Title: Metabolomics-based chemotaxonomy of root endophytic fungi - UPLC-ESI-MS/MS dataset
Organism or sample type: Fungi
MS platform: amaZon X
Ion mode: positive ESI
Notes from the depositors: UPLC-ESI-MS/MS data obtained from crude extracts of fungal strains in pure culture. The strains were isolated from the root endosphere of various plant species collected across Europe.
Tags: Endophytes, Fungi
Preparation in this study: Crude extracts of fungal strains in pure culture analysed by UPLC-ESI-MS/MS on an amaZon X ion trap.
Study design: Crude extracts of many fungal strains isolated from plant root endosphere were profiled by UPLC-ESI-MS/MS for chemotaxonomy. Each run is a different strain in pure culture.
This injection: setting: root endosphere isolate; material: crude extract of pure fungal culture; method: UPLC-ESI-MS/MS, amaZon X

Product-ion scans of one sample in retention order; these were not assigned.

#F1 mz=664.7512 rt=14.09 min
+++, above 30% of base peak	380.321
++, 10-30%	381.284, 607.295, 551.251
+, below 10%	608.360, 523.330, 309.284

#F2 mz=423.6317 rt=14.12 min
+++, above 30% of base peak	297.195, 405.312, 311.220, 309.264, 325.232
++, 10-30%	406.325, 298.211, 312.234, 310.260, 269.169
+, below 10%	279.186, 335.248, 285.160, 267.172

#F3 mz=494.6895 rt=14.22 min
+++, above 30% of base peak	270.269, 382.133, 298.363, 271.246
++, 10-30%	477.282, 283.146, 478.231, 476.309, 451.332, 449.289, 299.234, 354.011, 447.240, 475.213

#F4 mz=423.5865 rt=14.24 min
+++, above 30% of base peak	405.293, 297.223, 311.225, 309.265, 406.293
++, 10-30%	382.116, 325.187, 298.159, 312.224, 400.873, 401.224, 310.183, 253.075, 335.198

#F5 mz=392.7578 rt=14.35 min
+++, above 30% of base peak	148.991, 279.046
++, 10-30%	166.962, 268.171, 260.764
+, below 10%	281.126, 150.020, 375.284, 269.168, 309.164, 373.141, 177.071, 334.116, 365.315

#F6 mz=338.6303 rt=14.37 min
+++, above 30% of base peak	321.306, 303.359, 322.292
++, 10-30%	304.280, 163.175, 149.123
+, below 10%	282.301, 240.185, 191.078, 109.126, 121.036, 135.131, 268.317, 153.156

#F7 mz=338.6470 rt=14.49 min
+++, above 30% of base peak	303.326, 321.269
++, 10-30%	236.025, 322.217, 135.101, 198.114, 320.825, 268.258, 163.062, 137.070
+, below 10%	217.178, 322.354, 254.191, 295.084

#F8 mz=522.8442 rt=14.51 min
+++, above 30% of base peak	298.347, 270.316
++, 10-30%	465.353, 271.322, 299.247, 255.121, 296.305
+, below 10%	505.283, 391.262, 297.143, 478.317, 506.514, 476.329, 475.182

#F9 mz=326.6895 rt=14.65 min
+++, above 30% of base peak	186.198
++, 10-30%	199.016, 187.164
+, below 10%	231.047, 230.058, 184.150

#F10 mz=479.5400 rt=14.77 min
+++, above 30% of base peak	197.082, 460.227, 239.130
++, 10-30%	349.073, 463.314, 358.002, 272.165, 461.385, 435.282, 225.028, 281.341, 355.145, 451.510, 394.177

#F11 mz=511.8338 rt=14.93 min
+++, above 30% of base peak	255.116, 283.208, 327.098, 493.379, 495.268, 494.412
++, 10-30%	465.541, 213.130, 477.346, 465.102, 257.835, 256.161, 467.200, 478.305

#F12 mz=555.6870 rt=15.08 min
+++, above 30% of base peak	521.302, 537.204, 511.241, 536.378, 327.129, 371.112
++, 10-30%	455.062, 538.225, 513.120, 283.137, 431.126, 382.225, 368.155, 495.447
